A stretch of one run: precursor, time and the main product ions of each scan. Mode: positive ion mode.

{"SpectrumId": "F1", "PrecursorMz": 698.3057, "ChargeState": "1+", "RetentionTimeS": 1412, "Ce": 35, "m_z": [520.0675, 563.0765, 566.3150, 569.1440, 654.6119, 660.0587, 668.1797, 669.5741, 679.6100, 680.3056], "i": [30.3, 16.7, 28.7, 49.1, 19.4, 39.6, 15.3, 27.5, 33.4, 100.0]}

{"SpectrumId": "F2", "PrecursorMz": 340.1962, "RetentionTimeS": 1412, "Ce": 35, "m_z": [132.0547, 144.9362, 162.8702, 235.9482, 295.9467, 311.3827, 317.0504, 322.1065, 323.1140, 324.3791], "i": [100.0, 5.5, 7.8, 22.7, 7.6, 6.6, 21.8, 30.5, 9.1, 4.8]}

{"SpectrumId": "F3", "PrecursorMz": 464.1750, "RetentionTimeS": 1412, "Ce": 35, "m_z": [151.9741, 169.9874, 314.2899, 332.1783, 360.1603, 446.2817], "i": [3.3, 4.8, 10.4, 100.0, 2.1, 9.3]}

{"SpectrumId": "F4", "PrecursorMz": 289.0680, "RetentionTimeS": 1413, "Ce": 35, "m_z": [127.1169, 199.0196, 203.1437, 203.9569, 225.0864, 242.1259, 266.1125, 270.2851, 271.1433, 280.1669], "i": [17.7, 17.8, 15.9, 24.8, 24.2, 63.2, 24.7, 35.4, 100.0, 19.1]}

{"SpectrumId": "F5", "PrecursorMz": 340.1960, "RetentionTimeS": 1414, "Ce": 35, "m_z": [132.0584, 235.9498, 250.9926, 269.6991, 294.0531, 295.7218, 312.3621, 317.0421, 319.1957, 322.1850], "i": [100.0, 25.2, 8.1, 10.1, 12.2, 12.1, 8.3, 7.8, 10.3, 27.2]}

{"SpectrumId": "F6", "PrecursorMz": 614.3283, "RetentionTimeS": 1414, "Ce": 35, "m_z": [421.2012, 479.9808, 484.2106, 485.2155, 543.5883, 568.1111, 586.0086, 595.6207, 596.3365, 606.0945], "i": [100.0, 95.6, 85.6, 61.6, 48.9, 49.5, 98.2, 57.6, 51.4, 66.6]}

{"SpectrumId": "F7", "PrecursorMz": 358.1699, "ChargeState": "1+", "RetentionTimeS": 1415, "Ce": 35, "m_z": [151.0030, 179.0616, 197.0586, 259.7357, 294.8124, 296.0617, 314.1602, 331.2354, 341.3417, 341.9811], "i": [40.4, 22.0, 13.9, 21.3, 45.1, 100.0, 14.2, 27.5, 47.3, 46.8]}

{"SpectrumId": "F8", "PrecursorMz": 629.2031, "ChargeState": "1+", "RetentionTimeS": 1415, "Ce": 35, "m_z": [243.3027, 458.2382, 481.9954, 523.9664, 547.0539, 569.1686, 593.5905, 610.5975, 612.2006, 617.0850], "i": [10.8, 32.2, 18.2, 8.3, 10.4, 15.9, 8.4, 100.0, 15.8, 18.8]}

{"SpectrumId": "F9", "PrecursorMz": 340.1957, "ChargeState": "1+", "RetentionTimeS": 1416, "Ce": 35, "m_z": [132.1183, 162.8178, 178.0869, 236.0080, 251.2482, 317.1898, 320.2584, 322.1247, 323.0909, 331.2310], "i": [100.0, 8.2, 7.5, 29.3, 9.6, 13.9, 6.3, 25.1, 6.5, 7.4]}

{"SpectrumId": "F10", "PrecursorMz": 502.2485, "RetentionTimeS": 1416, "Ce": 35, "m_z": [208.9485, 211.2032, 321.1932, 325.1035, 370.7534, 452.8628, 455.9711, 465.9742, 484.0269, 484.6520], "i": [51.9, 36.5, 32.4, 72.4, 100.0, 28.8, 46.2, 30.8, 63.5, 42.4]}

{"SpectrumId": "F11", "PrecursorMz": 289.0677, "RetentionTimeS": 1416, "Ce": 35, "m_z": [189.0197, 224.9400, 229.1458, 243.1451, 247.9857, 261.0183, 266.0514, 270.1772, 271.0298, 280.1983], "i": [28.2, 20.4, 26.9, 29.8, 23.4, 19.5, 28.1, 49.4, 100.0, 24.6]}

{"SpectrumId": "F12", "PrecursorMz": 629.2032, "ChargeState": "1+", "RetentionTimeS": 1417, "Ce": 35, "m_z": [281.1565, 437.2582, 471.3289, 488.8032, 500.0906, 503.7009, 524.3574, 546.9753, 585.3696, 611.3279], "i": [53.9, 54.9, 70.7, 57.0, 43.8, 45.4, 42.8, 52.9, 63.0, 100.0]}

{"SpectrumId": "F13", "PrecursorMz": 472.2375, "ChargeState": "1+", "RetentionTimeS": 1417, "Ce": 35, "m_z": [145.0474, 181.0606, 266.1803, 293.8610, 311.8814, 324.7380, 343.1476, 438.1146, 456.2949, 464.9068], "i": [26.8, 26.9, 23.5, 51.2, 89.6, 38.7, 26.9, 23.5, 100.0, 44.1]}

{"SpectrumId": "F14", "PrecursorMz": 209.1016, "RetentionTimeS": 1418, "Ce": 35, "m_z": [144.9075, 150.0718, 162.8989, 167.9165, 177.0210, 181.0630, 191.0634, 192.0836, 193.0367, 200.1143], "i": [6.6, 68.1, 100.0, 11.9, 2.6, 8.5, 25.0, 6.2, 7.5, 2.5]}

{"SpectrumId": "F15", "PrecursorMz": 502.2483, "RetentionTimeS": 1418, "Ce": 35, "m_z": [162.9356, 208.9209, 239.0692, 244.1790, 271.2880, 293.9480, 325.1333, 340.2934, 368.3988, 484.7156], "i": [68.5, 31.3, 35.2, 25.8, 38.3, 41.1, 100.0, 25.4, 29.9, 66.4]}

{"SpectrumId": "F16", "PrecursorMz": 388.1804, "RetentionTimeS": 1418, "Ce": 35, "m_z": [144.9908, 163.0099, 208.2606, 208.9633, 226.2394, 325.1574, 345.3662, 370.0841, 370.8281, 378.9394], "i": [20.0, 30.0, 23.6, 89.6, 3.2, 100.0, 6.7, 32.8, 39.0, 12.1]}

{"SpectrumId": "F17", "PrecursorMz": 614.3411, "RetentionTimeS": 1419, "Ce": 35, "m_z": [355.2258, 364.1947, 432.2770, 438.3137, 485.2766, 530.1154, 570.2902, 571.1020, 596.0171, 597.4280], "i": [40.4, 50.4, 43.5, 37.7, 70.0, 100.0, 44.9, 42.2, 71.1, 51.2]}

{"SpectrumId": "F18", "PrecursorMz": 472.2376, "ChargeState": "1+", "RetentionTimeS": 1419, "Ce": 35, "m_z": [214.1046, 266.3015, 294.2333, 307.1409, 312.0794, 324.9977, 342.9834, 439.2390, 446.2021, 456.3160], "i": [33.2, 45.6, 43.8, 36.1, 36.5, 66.4, 32.6, 36.7, 31.0, 100.0]}

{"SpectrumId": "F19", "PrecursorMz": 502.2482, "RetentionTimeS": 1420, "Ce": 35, "m_z": [208.8824, 238.9003, 325.1435, 370.4509, 371.1897, 387.4563, 398.1867, 435.8327, 483.8382, 485.3991], "i": [67.1, 38.4, 100.0, 39.1, 49.4, 48.5, 43.0, 44.2, 36.1, 43.8]}

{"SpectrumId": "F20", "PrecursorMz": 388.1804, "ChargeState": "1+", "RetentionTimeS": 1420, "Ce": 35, "m_z": [144.9605, 162.9200, 208.0337, 208.8852, 315.9124, 325.1103, 345.2925, 370.3657, 371.0091, 379.3163], "i": [15.5, 25.8, 6.5, 88.7, 3.6, 100.0, 3.6, 40.0, 18.4, 8.0]}

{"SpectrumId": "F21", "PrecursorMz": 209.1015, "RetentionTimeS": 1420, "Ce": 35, "m_z": [144.9758, 149.9236, 150.9125, 162.9367, 167.9559, 177.1059, 180.9461, 191.0271, 192.0403, 192.9433], "i": [6.2, 73.3, 2.9, 100.0, 12.5, 5.7, 5.7, 21.0, 6.2, 10.0]}

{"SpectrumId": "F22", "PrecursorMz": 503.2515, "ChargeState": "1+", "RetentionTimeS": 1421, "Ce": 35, "m_z": [384.7679, 388.2553, 395.2462, 398.7313, 400.4865, 415.1009, 457.0431, 470.7987, 485.3392, 494.0451], "i": [49.9, 29.9, 33.9, 100.0, 95.5, 32.5, 29.0, 36.0, 60.2, 30.1]}

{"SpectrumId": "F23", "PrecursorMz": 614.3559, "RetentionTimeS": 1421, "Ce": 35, "m_z": [356.1175, 406.0811, 432.3607, 452.1558, 485.2626, 498.9589, 509.7119, 524.2067, 570.2776, 596.2885], "i": [59.2, 32.0, 36.2, 63.2, 98.3, 93.9, 32.5, 89.2, 27.4, 100.0]}

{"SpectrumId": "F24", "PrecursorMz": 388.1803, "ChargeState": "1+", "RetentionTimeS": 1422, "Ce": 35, "m_z": [126.9370, 144.8910, 163.0277, 208.8834, 288.7089, 325.1014, 379.3527], "i": [2.2, 11.1, 24.7, 100.0, 4.7, 97.8, 2.8]}

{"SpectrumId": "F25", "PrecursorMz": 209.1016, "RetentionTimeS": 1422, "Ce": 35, "m_z": [145.0678, 149.9577, 152.9520, 162.8493, 167.9571, 176.9035, 181.0601, 191.0887, 192.0926, 192.9652], "i": [8.7, 42.2, 3.7, 100.0, 9.2, 2.5, 3.9, 19.0, 9.2, 7.8]}

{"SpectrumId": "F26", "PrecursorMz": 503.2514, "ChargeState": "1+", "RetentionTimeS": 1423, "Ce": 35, "m_z": [317.1282, 325.2878, 367.0435, 370.3355, 371.0249, 385.1301, 388.2812, 398.4806, 399.1047, 485.5253], "i": [26.0, 36.5, 29.3, 32.3, 30.2, 30.4, 28.8, 100.0, 65.8, 43.2]}

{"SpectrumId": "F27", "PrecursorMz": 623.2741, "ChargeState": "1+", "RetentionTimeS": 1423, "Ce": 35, "m_z": [325.1204, 330.9532, 368.7973, 460.2657, 505.9805, 531.4807, 546.8999, 577.6657, 603.1891, 605.1709], "i": [42.2, 35.0, 36.8, 25.7, 49.9, 26.1, 24.9, 82.2, 34.0, 100.0]}

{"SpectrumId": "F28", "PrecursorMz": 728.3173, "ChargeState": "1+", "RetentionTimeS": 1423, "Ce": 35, "m_z": [483.7098, 505.2214, 519.8839, 520.7202, 566.0958, 578.8724, 595.4348, 596.5272, 630.1069, 709.9249], "i": [13.9, 29.6, 22.6, 100.0, 73.4, 44.9, 16.0, 37.9, 23.7, 83.9]}

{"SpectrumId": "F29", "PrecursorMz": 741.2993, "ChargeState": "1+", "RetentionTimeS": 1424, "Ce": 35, "m_z": [235.0377, 282.0392, 298.9306, 399.1667, 570.5731, 596.9794, 722.9525], "i": [52.9, 67.3, 61.7, 62.9, 100.0, 52.0, 98.3]}

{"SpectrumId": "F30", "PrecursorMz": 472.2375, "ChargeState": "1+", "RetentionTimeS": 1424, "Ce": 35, "m_z": [258.9612, 264.1575, 294.9641, 340.0393, 367.1240, 376.1522, 424.9834, 426.2040, 429.1142, 454.0626], "i": [9.8, 48.4, 9.6, 8.2, 10.7, 7.4, 8.7, 100.0, 7.0, 13.1]}

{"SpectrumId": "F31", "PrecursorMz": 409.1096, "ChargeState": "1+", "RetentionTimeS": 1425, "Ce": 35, "m_z": [132.1667, 204.0343, 211.1320, 278.1040, 290.9587, 318.2739, 334.1308, 346.9745, 362.9022, 390.9295], "i": [14.8, 18.6, 64.0, 16.8, 13.5, 14.6, 100.0, 18.2, 9.9, 67.2]}

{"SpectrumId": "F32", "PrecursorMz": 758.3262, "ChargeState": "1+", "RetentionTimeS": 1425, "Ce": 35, "m_z": [281.3321, 387.3237, 464.3685, 506.3371, 587.5287, 612.5865, 626.3464, 668.4340, 722.3874, 740.0359], "i": [8.2, 15.7, 85.5, 36.0, 12.2, 8.0, 100.0, 61.8, 10.3, 9.8]}

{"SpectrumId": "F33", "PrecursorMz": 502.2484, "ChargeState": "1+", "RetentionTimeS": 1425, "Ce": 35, "m_z": [209.1385, 253.1990, 375.7766, 376.7800, 385.1082, 389.1776, 398.4819, 399.2314, 457.0634, 485.3377], "i": [5.9, 7.9, 7.0, 18.9, 6.1, 7.0, 100.0, 35.0, 10.6, 23.2]}

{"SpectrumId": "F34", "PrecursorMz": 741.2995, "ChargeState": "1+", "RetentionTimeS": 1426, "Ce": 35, "m_z": [209.1115, 403.4344, 462.0958, 555.3935, 565.2469, 570.9823, 579.5546, 695.0483, 696.5504, 704.8425], "i": [26.7, 67.4, 43.9, 92.6, 61.5, 100.0, 63.9, 38.0, 42.7, 62.7]}

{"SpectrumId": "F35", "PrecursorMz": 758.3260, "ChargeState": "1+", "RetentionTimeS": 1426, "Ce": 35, "m_z": [366.7460, 393.4448, 464.2421, 506.2993, 576.1362, 626.3513, 627.2003, 647.5823, 654.3742, 668.4163], "i": [7.2, 5.6, 30.2, 27.1, 6.4, 100.0, 12.5, 4.9, 8.9, 34.3]}

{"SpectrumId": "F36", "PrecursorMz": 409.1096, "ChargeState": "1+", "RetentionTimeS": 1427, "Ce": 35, "m_z": [132.1124, 211.1701, 211.9953, 247.0553, 291.0131, 304.1411, 305.1877, 334.1231, 346.8896, 391.0280], "i": [12.0, 37.3, 16.4, 18.2, 28.8, 19.2, 15.1, 100.0, 33.2, 84.2]}

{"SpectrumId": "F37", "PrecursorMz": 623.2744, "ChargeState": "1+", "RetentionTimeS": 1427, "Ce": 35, "m_z": [325.0895, 395.2218, 408.3920, 425.2282, 440.7765, 507.3514, 507.9852, 560.2025, 564.6174, 602.4804], "i": [100.0, 53.9, 42.1, 43.2, 50.5, 83.1, 88.0, 53.5, 41.1, 50.5]}

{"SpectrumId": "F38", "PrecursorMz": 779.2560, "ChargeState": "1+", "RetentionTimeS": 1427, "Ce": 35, "m_z": [299.0442, 395.4871, 409.0138, 535.0164, 632.8876, 659.2979, 684.2200, 713.1429], "i": [100.0, 22.6, 40.6, 19.7, 88.0, 52.8, 97.0, 87.4]}

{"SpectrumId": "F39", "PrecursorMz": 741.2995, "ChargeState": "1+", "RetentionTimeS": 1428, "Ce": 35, "m_z": [328.3896, 389.0777, 518.7523, 578.6783, 580.2326, 608.9637, 723.5053, 732.5263], "i": [10.8, 42.5, 34.7, 93.1, 56.5, 100.0, 11.8, 68.1]}

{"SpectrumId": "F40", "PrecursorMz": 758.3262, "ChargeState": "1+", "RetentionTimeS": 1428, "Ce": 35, "m_z": [428.8675, 464.3228, 506.4472, 560.3190, 578.5160, 596.3327, 604.1047, 626.3218, 668.3252, 692.6872], "i": [9.7, 63.6, 14.7, 7.2, 6.8, 8.1, 12.1, 100.0, 21.4, 14.6]}

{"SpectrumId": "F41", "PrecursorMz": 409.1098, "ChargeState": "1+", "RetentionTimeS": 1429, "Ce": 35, "m_z": [211.1403, 277.2558, 290.8163, 305.3195, 334.1266, 347.1315, 352.1784, 372.1858, 391.0790, 399.7883], "i": [57.5, 39.6, 16.3, 19.8, 95.1, 42.6, 15.5, 21.7, 100.0, 14.4]}

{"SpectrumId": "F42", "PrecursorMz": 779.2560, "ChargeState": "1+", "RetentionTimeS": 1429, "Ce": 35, "m_z": [429.2070, 437.3389, 444.5408, 567.9727, 760.6151, 761.5977], "i": [14.8, 96.0, 16.2, 49.5, 27.8, 100.0]}

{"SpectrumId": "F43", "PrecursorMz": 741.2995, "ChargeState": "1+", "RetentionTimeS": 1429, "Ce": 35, "m_z": [354.0770, 391.2666, 418.4189, 580.3329, 613.5061, 622.9422, 652.2808, 666.8687, 710.6198, 724.3568], "i": [92.1, 88.7, 46.3, 68.1, 100.0, 46.1, 47.8, 78.2, 32.3, 94.0]}

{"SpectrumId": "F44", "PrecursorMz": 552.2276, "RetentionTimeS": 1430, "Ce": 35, "m_z": [164.9481, 182.0231], "i": [15.8, 100.0]}

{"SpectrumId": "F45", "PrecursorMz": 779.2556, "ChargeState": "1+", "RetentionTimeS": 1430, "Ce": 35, "m_z": [287.1693, 333.3580, 409.0256, 571.2523, 617.5121, 628.2957, 631.0834], "i": [21.3, 18.8, 100.0, 25.1, 41.5, 18.3, 14.2]}

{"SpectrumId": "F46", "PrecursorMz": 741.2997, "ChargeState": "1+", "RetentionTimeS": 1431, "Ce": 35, "m_z": [312.7628, 417.9888, 424.8750, 451.8445, 534.2798, 548.1619, 572.3864, 622.2075, 643.9405, 668.0485], "i": [19.6, 39.3, 63.9, 9.6, 50.0, 94.2, 10.6, 22.5, 53.9, 100.0]}

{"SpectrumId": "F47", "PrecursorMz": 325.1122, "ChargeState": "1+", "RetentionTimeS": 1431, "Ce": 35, "m_z": [144.9221, 162.9795, 212.1537, 268.1545, 269.2608, 271.0156, 288.8564], "i": [2.4, 4.8, 3.5, 100.0, 24.7, 2.1, 2.8]}

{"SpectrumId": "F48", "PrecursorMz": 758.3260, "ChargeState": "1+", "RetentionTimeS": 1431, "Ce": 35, "m_z": [359.1456, 465.1894, 560.0205, 564.4789, 587.7377, 596.5624, 627.1063, 629.6388, 668.4617, 669.5261], "i": [12.4, 40.4, 12.0, 15.2, 15.6, 17.6, 100.0, 20.6, 21.5, 24.1]}

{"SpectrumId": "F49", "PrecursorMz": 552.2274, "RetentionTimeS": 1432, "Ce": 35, "m_z": [164.9732, 181.9980], "i": [13.2, 100.0]}

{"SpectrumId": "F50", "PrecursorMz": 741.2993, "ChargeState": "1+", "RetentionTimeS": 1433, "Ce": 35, "m_z": [378.9921, 380.3460, 490.4904, 544.2963, 591.9799, 598.5577, 622.4466, 643.8085, 704.4531, 712.0092], "i": [30.2, 23.8, 59.4, 100.0, 27.9, 41.0, 32.1, 41.9, 20.4, 18.4]}

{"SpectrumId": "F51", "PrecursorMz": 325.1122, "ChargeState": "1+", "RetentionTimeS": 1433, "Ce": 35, "m_z": [162.9276, 212.0732, 268.1799, 269.2121, 271.0079], "i": [4.7, 3.0, 100.0, 23.8, 2.4]}

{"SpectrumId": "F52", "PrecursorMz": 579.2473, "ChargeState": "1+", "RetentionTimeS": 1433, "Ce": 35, "m_z": [208.9399, 325.2543, 383.2482, 394.2249, 399.2433, 445.0795, 461.0256, 468.7034, 561.2841, 562.1923], "i": [47.9, 71.3, 46.0, 49.2, 69.9, 44.9, 100.0, 47.8, 51.4, 45.8]}

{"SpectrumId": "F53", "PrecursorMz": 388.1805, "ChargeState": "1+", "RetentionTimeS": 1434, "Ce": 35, "m_z": [208.9590, 209.9455, 227.1982, 291.2128, 324.8104, 325.9628, 343.2164, 345.2455, 371.3605, 372.1081], "i": [71.8, 87.4, 43.3, 9.9, 20.9, 100.0, 13.3, 14.2, 52.6, 21.7]}

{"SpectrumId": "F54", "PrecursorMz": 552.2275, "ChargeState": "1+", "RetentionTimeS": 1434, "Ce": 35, "m_z": [165.0530, 182.0161], "i": [15.4, 100.0]}

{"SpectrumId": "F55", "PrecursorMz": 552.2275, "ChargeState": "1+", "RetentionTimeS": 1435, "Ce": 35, "m_z": [165.0478, 166.0314, 181.9592, 183.0914, 383.1582], "i": [11.9, 9.6, 100.0, 60.4, 2.2]}

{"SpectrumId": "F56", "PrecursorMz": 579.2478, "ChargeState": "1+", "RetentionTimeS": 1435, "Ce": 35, "m_z": [325.0599, 370.8651, 393.8612, 409.4070, 431.1021, 443.2266, 453.3710, 543.3613, 549.3318, 561.2974], "i": [51.4, 88.6, 100.0, 63.3, 66.1, 97.0, 72.5, 78.5, 73.2, 51.2]}

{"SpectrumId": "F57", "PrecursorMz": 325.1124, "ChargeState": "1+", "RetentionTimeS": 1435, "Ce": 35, "m_z": [145.0078, 162.9279, 212.1371, 268.1589, 269.1530], "i": [2.4, 3.2, 3.1, 100.0, 24.7]}

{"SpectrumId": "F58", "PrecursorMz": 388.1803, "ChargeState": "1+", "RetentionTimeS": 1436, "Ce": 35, "m_z": [162.8707, 208.8926, 209.8565, 227.0610, 324.9919, 325.9973, 343.0947, 345.2332, 371.2450, 372.0525], "i": [13.3, 100.0, 71.4, 84.5, 22.8, 73.5, 18.1, 23.4, 52.6, 23.6]}

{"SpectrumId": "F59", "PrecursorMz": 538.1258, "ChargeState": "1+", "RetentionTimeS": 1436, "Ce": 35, "m_z": [231.0969, 306.0417, 317.1367, 334.0562, 409.0702, 520.2924], "i": [5.2, 11.6, 4.8, 100.0, 72.9, 10.5]}

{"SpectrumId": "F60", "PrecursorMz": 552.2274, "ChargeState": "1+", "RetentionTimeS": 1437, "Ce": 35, "m_z": [164.9526, 165.9899, 182.0040, 183.0716], "i": [12.2, 6.1, 100.0, 49.1]}

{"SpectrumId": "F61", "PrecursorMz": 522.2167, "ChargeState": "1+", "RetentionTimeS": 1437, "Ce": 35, "m_z": [165.0266, 182.0344, 314.0977, 372.2020, 390.2446], "i": [17.0, 100.0, 5.6, 2.8, 19.4]}

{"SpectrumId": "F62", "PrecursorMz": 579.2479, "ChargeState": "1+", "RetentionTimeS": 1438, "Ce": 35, "m_z": [307.1975, 394.3792, 395.1677, 399.1469, 403.0289, 413.1501, 417.2932, 460.8925, 535.0302, 546.4816], "i": [58.3, 100.0, 61.5, 49.2, 53.5, 51.3, 73.0, 63.4, 83.5, 68.2]}

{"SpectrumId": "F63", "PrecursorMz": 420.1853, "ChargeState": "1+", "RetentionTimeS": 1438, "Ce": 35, "m_z": [136.0047, 164.9911, 182.0073], "i": [6.4, 15.1, 100.0]}

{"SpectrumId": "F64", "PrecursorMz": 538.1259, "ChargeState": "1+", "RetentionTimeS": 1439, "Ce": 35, "m_z": [231.1579, 306.0372, 317.0909, 333.9948, 409.0742, 520.1882], "i": [6.2, 11.9, 6.0, 100.0, 68.3, 10.3]}

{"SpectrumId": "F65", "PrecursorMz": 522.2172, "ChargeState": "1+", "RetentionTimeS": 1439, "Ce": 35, "m_z": [164.9988, 182.0642, 314.1918, 390.2234, 440.0909, 504.1871], "i": [15.6, 100.0, 2.3, 27.9, 2.1, 2.1]}

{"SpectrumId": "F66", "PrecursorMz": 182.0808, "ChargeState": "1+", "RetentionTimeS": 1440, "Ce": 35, "m_z": [136.0116, 164.9894], "i": [25.4, 100.0]}

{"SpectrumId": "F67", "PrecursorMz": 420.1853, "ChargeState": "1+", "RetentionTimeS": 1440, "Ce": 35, "m_z": [135.9413, 165.0465, 182.0882], "i": [6.6, 13.5, 100.0]}

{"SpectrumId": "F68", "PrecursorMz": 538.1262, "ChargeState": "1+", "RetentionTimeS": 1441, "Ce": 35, "m_z": [231.0404, 306.0465, 317.1702, 334.0533, 409.0539, 520.2247], "i": [6.7, 10.2, 4.3, 100.0, 70.8, 11.7]}

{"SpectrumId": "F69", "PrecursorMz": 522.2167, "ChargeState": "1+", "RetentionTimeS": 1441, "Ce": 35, "m_z": [165.0751, 182.0690, 313.9900, 372.3367, 390.2490], "i": [20.1, 100.0, 3.6, 3.4, 20.4]}

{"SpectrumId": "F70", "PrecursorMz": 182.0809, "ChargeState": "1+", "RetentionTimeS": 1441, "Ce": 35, "m_z": [136.0145, 164.9662], "i": [24.3, 100.0]}

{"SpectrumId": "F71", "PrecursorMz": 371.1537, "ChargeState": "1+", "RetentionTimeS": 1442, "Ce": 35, "m_z": [132.1225, 203.0452, 208.9790, 238.9710, 325.0874, 327.1572, 335.1024, 336.1760, 351.0353, 353.0543], "i": [38.2, 29.6, 70.4, 27.3, 26.3, 26.5, 20.0, 16.4, 31.9, 100.0]}

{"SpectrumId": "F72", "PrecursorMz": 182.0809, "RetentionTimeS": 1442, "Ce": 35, "m_z": [136.0863, 164.9847], "i": [24.0, 100.0]}

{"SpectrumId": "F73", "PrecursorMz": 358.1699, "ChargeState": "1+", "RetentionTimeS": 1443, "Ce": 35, "m_z": [150.1699, 151.0888, 258.1982, 258.8066, 294.3256, 294.9813, 312.9509, 339.2137, 340.2277, 340.8351], "i": [4.6, 100.0, 5.0, 17.6, 16.6, 65.1, 16.5, 4.9, 28.9, 36.5]}

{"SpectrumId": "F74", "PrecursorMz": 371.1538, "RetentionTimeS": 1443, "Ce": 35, "m_z": [132.0215, 202.9623, 208.9444, 239.0269, 285.1719, 324.8106, 336.3933, 351.0701, 353.1732, 355.1540], "i": [23.7, 33.2, 58.8, 26.2, 13.4, 31.3, 15.0, 40.5, 100.0, 12.9]}

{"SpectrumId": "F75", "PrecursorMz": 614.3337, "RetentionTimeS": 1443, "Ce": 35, "m_z": [306.9474, 400.4924, 452.2211, 485.3697, 529.3116, 569.9409, 578.4033, 595.1857, 596.2134, 597.1926], "i": [34.8, 38.1, 40.7, 75.3, 50.2, 74.3, 35.6, 100.0, 69.0, 38.1]}

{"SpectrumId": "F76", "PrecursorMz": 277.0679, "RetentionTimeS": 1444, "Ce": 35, "m_z": [199.0383, 204.8694, 211.1098, 217.0272, 230.2470, 230.9950, 235.1185, 258.2730, 259.1843, 260.0689], "i": [10.9, 13.3, 7.9, 13.9, 13.8, 26.8, 100.0, 16.2, 50.2, 7.3]}

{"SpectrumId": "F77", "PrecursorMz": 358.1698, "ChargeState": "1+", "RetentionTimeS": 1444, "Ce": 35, "m_z": [151.0613, 195.9848, 208.8048, 258.2761, 258.9367, 294.8250, 312.1982, 313.0002, 339.6743, 340.7566], "i": [100.0, 6.2, 13.4, 5.6, 19.7, 99.2, 4.1, 13.3, 9.7, 84.2]}

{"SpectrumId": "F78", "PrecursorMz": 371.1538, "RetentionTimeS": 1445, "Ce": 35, "m_z": [132.0995, 203.0858, 209.0078, 239.0027, 325.1449, 334.2307, 335.1260, 350.9989, 352.2196, 353.0099], "i": [22.4, 35.8, 73.0, 47.4, 15.4, 12.0, 14.9, 39.8, 17.3, 100.0]}

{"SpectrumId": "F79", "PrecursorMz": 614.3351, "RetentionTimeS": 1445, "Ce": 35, "m_z": [187.0405, 452.0123, 461.4231, 485.1243, 547.5876, 549.9572, 575.4860, 595.3622, 596.0857, 596.7296], "i": [40.9, 81.0, 42.8, 100.0, 60.1, 39.6, 52.9, 38.3, 79.5, 81.7]}

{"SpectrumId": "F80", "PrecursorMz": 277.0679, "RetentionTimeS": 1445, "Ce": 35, "m_z": [198.8656, 201.0701, 205.0158, 216.9043, 227.7948, 231.1540, 235.1795, 235.9074, 258.3170, 259.0948], "i": [6.7, 5.0, 13.6, 9.2, 5.1, 14.5, 100.0, 8.2, 14.4, 35.9]}

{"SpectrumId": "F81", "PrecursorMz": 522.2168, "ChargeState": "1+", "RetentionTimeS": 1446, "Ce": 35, "m_z": [165.1108, 181.9855, 183.0278, 379.2124, 390.4161, 391.1934, 405.2103, 425.1451, 478.6824, 514.2282], "i": [19.6, 100.0, 45.9, 6.4, 9.8, 11.5, 6.7, 7.5, 6.5, 6.8]}

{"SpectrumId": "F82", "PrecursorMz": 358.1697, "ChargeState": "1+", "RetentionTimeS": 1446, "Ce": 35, "m_z": [110.0068, 114.9234, 151.0654, 196.1057, 208.9091, 259.0923, 294.0109, 294.8929, 313.3312, 340.6806], "i": [7.9, 3.2, 100.0, 4.9, 13.8, 10.5, 7.4, 91.2, 4.8, 71.2]}

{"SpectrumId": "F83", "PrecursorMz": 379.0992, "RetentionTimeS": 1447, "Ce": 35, "m_z": [137.1437, 180.9984, 247.0814, 249.0812, 260.8884, 279.0318, 290.9398, 332.2564, 333.1014, 360.9656], "i": [15.4, 20.3, 10.2, 13.4, 26.5, 10.7, 10.3, 11.3, 11.9, 100.0]}

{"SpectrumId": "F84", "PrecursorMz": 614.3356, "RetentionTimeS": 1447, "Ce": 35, "m_z": [308.3719, 395.2332, 434.1548, 451.3519, 484.5746, 522.1673, 526.4305, 595.5771, 596.3773, 602.2604], "i": [18.3, 20.7, 20.7, 19.1, 51.4, 32.8, 19.0, 35.7, 100.0, 34.8]}

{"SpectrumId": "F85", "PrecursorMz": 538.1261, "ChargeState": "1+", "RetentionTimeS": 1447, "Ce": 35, "m_z": [231.0828, 306.0842, 307.1369, 317.1353, 334.0577, 335.0651, 409.0887, 410.0787, 520.2634, 521.2171], "i": [6.6, 10.2, 4.4, 3.7, 100.0, 38.4, 82.1, 40.1, 9.0, 8.7]}

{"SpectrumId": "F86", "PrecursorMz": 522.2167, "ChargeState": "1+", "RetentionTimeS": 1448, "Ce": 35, "m_z": [165.0516, 182.0447, 183.1369, 390.1534, 391.1863, 404.9222, 425.0912, 505.0035, 506.6866, 513.8246], "i": [14.8, 100.0, 43.1, 15.1, 16.2, 14.9, 15.6, 13.5, 11.9, 12.5]}

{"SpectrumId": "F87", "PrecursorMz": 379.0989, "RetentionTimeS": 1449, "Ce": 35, "m_z": [137.0573, 181.1726, 231.2281, 247.0162, 261.0186, 321.3780, 333.1410, 335.0088, 361.0517, 369.4478], "i": [9.3, 11.1, 8.5, 8.8, 28.0, 8.9, 16.5, 9.8, 100.0, 8.9]}

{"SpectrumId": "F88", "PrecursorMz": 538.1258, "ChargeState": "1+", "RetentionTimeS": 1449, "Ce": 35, "m_z": [231.2065, 306.1013, 307.0980, 316.9233, 334.0675, 335.0463, 409.1135, 410.2280, 520.2137, 521.2323], "i": [7.3, 11.7, 8.0, 4.5, 100.0, 71.0, 84.0, 61.9, 9.6, 10.1]}

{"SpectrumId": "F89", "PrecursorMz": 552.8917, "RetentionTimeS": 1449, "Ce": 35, "m_z": [165.0581, 182.0093, 208.8733, 239.0466, 370.8765, 534.4609], "i": [10.8, 100.0, 4.1, 11.9, 18.6, 2.1]}

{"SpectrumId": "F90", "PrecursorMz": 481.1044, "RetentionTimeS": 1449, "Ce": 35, "m_z": [305.2353, 335.1234, 352.1630, 463.2097], "i": [3.8, 2.5, 100.0, 7.9]}

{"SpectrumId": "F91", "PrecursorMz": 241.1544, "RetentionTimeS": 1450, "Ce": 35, "m_z": [83.9572, 97.9944, 126.0525, 128.0569, 144.0165, 158.0762, 168.0467, 196.0571, 213.2472, 223.1346], "i": [21.5, 3.0, 2.2, 31.1, 16.1, 2.0, 4.5, 100.0, 5.1, 4.3]}

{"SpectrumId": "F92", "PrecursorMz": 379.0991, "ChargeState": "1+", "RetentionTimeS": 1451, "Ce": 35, "m_z": [137.1196, 261.0750, 279.0459, 289.0424, 291.1496, 333.0084, 335.2730, 343.0952, 360.3698, 361.0748], "i": [14.4, 23.7, 26.8, 11.5, 12.5, 25.9, 11.9, 16.7, 34.3, 100.0]}

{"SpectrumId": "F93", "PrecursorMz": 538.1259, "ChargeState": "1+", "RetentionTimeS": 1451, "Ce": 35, "m_z": [231.1065, 306.1194, 307.1057, 317.1682, 334.0739, 335.1194, 409.0840, 410.0815, 520.3101, 521.2356], "i": [7.6, 9.7, 4.7, 8.0, 100.0, 50.0, 84.4, 49.3, 8.8, 11.0]}

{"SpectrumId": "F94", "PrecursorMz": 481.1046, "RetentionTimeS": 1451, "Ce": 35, "m_z": [305.1392, 352.1112, 463.1646], "i": [2.7, 100.0, 10.7]}

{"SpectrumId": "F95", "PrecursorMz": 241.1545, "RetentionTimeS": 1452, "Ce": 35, "m_z": [84.0300, 98.0556, 126.0057, 128.0267, 144.0389, 168.0677, 196.0753, 213.2136, 223.0632], "i": [22.5, 3.2, 2.2, 29.6, 17.3, 4.1, 100.0, 7.7, 4.5]}

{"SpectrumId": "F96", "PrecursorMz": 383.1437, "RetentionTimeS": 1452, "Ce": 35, "m_z": [203.1148, 217.0579, 221.0521, 227.1636, 245.1372, 263.0817, 299.1631, 329.2309, 347.2419, 365.2263], "i": [9.2, 3.2, 11.0, 3.6, 8.2, 60.9, 2.9, 3.1, 12.5, 100.0]}

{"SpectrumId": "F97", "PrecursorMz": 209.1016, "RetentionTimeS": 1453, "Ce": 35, "m_z": [145.0407, 148.9647, 162.8678, 167.1278, 168.0227, 177.1447, 181.0980, 191.0510, 192.1444, 193.0226], "i": [9.1, 4.7, 100.0, 4.4, 16.9, 5.1, 6.0, 25.2, 14.9, 7.9]}

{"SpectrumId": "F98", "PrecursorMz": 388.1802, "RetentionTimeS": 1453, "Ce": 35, "m_z": [162.8930, 190.0581, 208.9077, 226.1251, 238.8226, 324.9624, 370.2587, 370.9181, 378.7798, 381.2659], "i": [13.7, 8.8, 100.0, 9.5, 8.5, 60.8, 33.3, 36.9, 18.4, 8.6]}

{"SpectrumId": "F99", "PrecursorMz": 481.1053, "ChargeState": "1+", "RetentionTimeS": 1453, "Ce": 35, "m_z": [305.0932, 335.1272, 352.0771, 463.2025], "i": [3.6, 3.4, 100.0, 8.1]}

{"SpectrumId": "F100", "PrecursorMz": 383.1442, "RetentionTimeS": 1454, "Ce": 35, "m_z": [203.1170, 216.9710, 221.1250, 227.0866, 245.1308, 263.0539, 329.1957, 347.2553, 348.1230, 365.1565], "i": [9.7, 5.9, 10.7, 4.3, 7.8, 56.4, 3.7, 13.9, 7.1, 100.0]}

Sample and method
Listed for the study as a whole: Petroselinum crispum, blank sample
MS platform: LTQ-FT (Thermo Fisher Scientific)
Sample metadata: tissue: shoot; cultivar: Paramount; organism: Petroselinum crispum
Study: LC-MS analysis of parsley
